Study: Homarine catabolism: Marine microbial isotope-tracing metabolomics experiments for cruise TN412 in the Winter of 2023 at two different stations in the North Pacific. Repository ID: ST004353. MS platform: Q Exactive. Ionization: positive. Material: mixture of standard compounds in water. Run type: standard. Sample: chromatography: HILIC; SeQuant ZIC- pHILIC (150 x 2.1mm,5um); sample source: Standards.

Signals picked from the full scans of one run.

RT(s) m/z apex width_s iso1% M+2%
735 664.117 1.3e6 14 24 5
736 123.055 4.1e5 15 9 -
736 686.086 1.3e5 13 43 -
736 72.045 1.2e5 9 - -
737 88.040 4.8e5 10 - -
737 80.050 1.7e5 15 - -
737 88.048 1.2e5 9 - -
737 94.546 1.1e5 10 - -
738 104.071 1.5e7 10 5 1
738 148.060 4.9e6 10 6 1
738 354.051 2.3e5 11 - -
738 124.087 1.6e5 246 - -
739 86.061 2.8e6 10 4 -
740 87.045 2.6e6 10 - -
741 348.070 1.4e6 13 12 -
741 69.034 4.4e5 10 5 -
741 95.050 1.1e5 5 - -
742 210.087 1.2e5 13 - -
743 227.114 3.9e6 12 11 -
743 156.033 1.9e6 14 - -
743 219.028 2.1e5 13 - -
743 110.072 2.1e5 14 - -
748 235.129 3.0e5 9 - -
748 212.053 1.6e5 9 - -
749 190.071 8.0e6 9 8 1
749 130.050 5.1e6 9 5 1
749 84.045 1.3e6 9 5 -
749 172.060 1.0e6 9 9 -
749 97.992 4.9e5 4 - -
749 61.040 2.4e5 53 - -
749 102.055 1.7e5 9 - -
751 91.055 1.2e5 69 - -
753 144.982 1.8e5 15 - -
755 154.017 4.2e5 10 - -
755 217.013 2.2e5 8 10 15
756 97.992 4.3e5 8 - -
756 83.061 4.2e5 21 - -
759 140.038 1.4e6 12 4 5
760 95.050 1.3e5 10 - -
760 244.060 1.1e5 13 - -
761 83.061 5.8e5 20 - -
761 62.061 5.0e5 75 - -
762 203.034 1.3e5 13 11 22
766 92.037 4.8e5 17 - -
768 101.026 1.3e5 110 - -
768 95.050 1.2e5 9 - -
770 162.076 3.9e6 9 7 -
770 144.066 1.4e6 9 6 -
770 94.029 2.9e5 5 - -
770 225.072 2.8e5 9 13 14
770 332.562 1.3e5 12 - -
771 98.061 3.2e5 10 - -
771 116.071 2.0e5 10 - -
772 97.992 5.0e5 5 - -
774 168.029 1.2e7 13 8 -
774 94.029 5.2e5 11 5 -
774 112.040 2.7e5 6 - -
774 664.117 1.7e5 14 34 -
775 97.992 6.1e5 24 4 -
775 122.024 1.4e5 14 - -
777 163.050 7.9e5 13 10 -
777 117.045 2.1e5 13 - -
777 288.029 1.2e5 14 - -
778 114.092 3.9e5 121 - -
779 139.018 4.6e5 98 - -
779 135.055 1.3e5 13 - -
780 176.055 5.0e6 8 6 1
780 158.045 1.7e6 8 7 -
780 84.045 5.0e5 9 6 -
780 112.040 3.9e5 9 5 -
780 140.034 2.6e5 13 - -
780 239.051 2.2e5 9 17 15
781 76.040 3.3e5 10 - -
781 221.113 1.6e5 8 - -
781 198.037 1.3e5 8 - -
783 83.061 4.6e5 14 6 -
784 360.150 7.9e5 11 12 -
784 560.079 1.7e5 13 21 -
784 406.119 1.6e5 12 30 -
788 92.037 4.5e5 8 - -
791 74.097 1.3e6 829 - -
792 61.040 2.5e5 45 - -
792 95.050 1.3e5 11 - -
793 82.538 2.5e5 124 - -
794 173.021 3.0e5 12 - -
795 98.985 3.9e5 14 - -
798 608.089 6.3e5 11 18 6
798 630.057 1.6e5 12 - -
798 625.115 1.5e5 13 23 -
799 83.061 3.9e5 22 - -
802 101.026 1.2e5 5 - -
806 233.008 1.4e5 10 14 22
807 170.012 8.2e5 10 2 5
807 124.006 2.8e5 10 - -
807 274.034 1.5e5 10 - -
809 61.040 2.5e5 5 - -
810 92.037 4.6e5 75 - -
811 97.992 4.9e5 18 - -
815 95.050 1.3e5 9 - -
816 239.070 2.4e5 12 - -
821 62.061 4.4e5 77 - -
821 83.061 4.3e5 22 - -
823 223.075 6.3e5 11 8 5
824 88.076 2.3e5 126 - -
826 95.050 1.3e5 6 - -
827 82.538 2.2e5 20 - -
830 61.040 2.6e5 27 - -
831 97.029 1.3e5 15 - -
832 141.000 3.3e5 127 - -
833 98.985 1.7e5 15 - -
834 114.092 3.8e5 30 - -
835 308.028 1.3e5 18 17 -
836 97.992 5.0e5 24 - -
837 95.050 1.2e5 9 - -
842 83.061 4.9e5 6 - -
844 97.992 5.0e5 6 - -
844 166.046 3.8e5 200 - -
844 240.022 1.5e5 137 - -
845 104.107 6.1e6 18 6 -
847 95.050 1.3e5 14 10 -
847 104.071 3.9e5 9 - -
847 61.040 2.5e5 17 - -
848 97.992 5.3e5 16 - -
855 104.071 3.8e5 11 - -
855 422.036 1.2e5 10 - -
856 584.089 5.3e5 12 17 6
856 405.009 2.8e5 12 14 -
856 589.031 1.8e5 10 30 20
857 60.082 1.6e6 26 10 -
857 310.061 7.1e5 26 - -
857 95.050 1.3e5 10 - -
859 80.050 1.9e5 37 - -
862 97.992 4.9e5 6 - -
869 241.019 1.8e5 133 - -
871 95.050 1.2e5 10 - -
873 92.037 3.7e5 36 - -
874 364.065 5.1e5 13 12 -
874 104.071 4.0e5 11 - -
878 244.111 1.6e5 32 - -
879 164.067 4.3e6 281 3 15
879 94.046 8.5e5 840 - -
879 83.061 7.1e5 21 - -
879 139.018 5.4e5 90 - -
879 165.067 4.7e5 135 - -
881 98.985 1.2e5 15 - -
882 104.071 4.2e5 41 7 -
882 95.050 1.2e5 4 - -
883 372.545 1.6e5 10 31 -
884 292.984 3.0e5 14 16 47
884 744.083 2.7e5 17 - -
885 95.050 1.5e5 6 - -
886 123.055 2.0e5 126 - -
891 95.050 1.2e5 7 - -
896 83.061 5.8e5 15 - -
896 139.018 4.9e5 35 - -
898 95.050 1.1e5 5 - -
899 62.061 4.3e5 39 - -
902 158.015 2.6e5 174 - -
902 95.050 1.6e5 8 - -
904 82.538 2.5e5 34 - -
905 61.040 3.2e5 82 - -
908 92.037 2.9e5 7 - -
909 613.159 3.4e5 14 33 14
909 307.083 1.8e5 10 27 -
909 256.030 1.2e5 13 - -
911 691.102 2.9e5 14 29 -
914 92.037 3.6e5 11 - -
914 245.008 2.2e5 10 13 20
917 202.997 4.0e5 19 11 15
917 221.008 1.4e5 18 - -
918 95.050 1.4e5 14 - -
921 104.071 3.5e5 6 - -
921 244.024 3.0e5 17 - -
921 144.982 2.2e5 411 - -
923 92.037 3.0e5 25 - -
927 139.018 5.1e5 366 - -
930 83.061 5.8e5 61 - -
934 62.061 3.3e5 57 - -
934 88.076 2.1e5 13 - -
935 90.092 1.3e5 508 - -
937 118.086 3.8e5 21 - -
937 104.071 3.5e5 20 - -
939 239.021 3.9e5 498 - -
939 95.044 1.6e5 250 - -
940 241.019 1.6e5 496 - -
944 61.040 2.4e5 14 - -
946 88.076 2.2e5 10 - -
950 95.050 1.3e5 12 - -
951 181.031 1.2e6 728 - -
952 183.028 3.4e5 586 - -
952 182.031 2.9e5 619 - -
953 240.022 1.6e5 496 - -
955 197.008 1.5e5 396 - -
961 95.050 1.7e5 12 - -
961 72.081 1.5e5 59 - -
961 112.062 1.5e5 8 - -
963 118.086 4.8e5 41 - -
965 88.076 2.5e5 29 7 -
966 104.071 3.9e5 90 - -
966 92.037 2.7e5 12 10 -
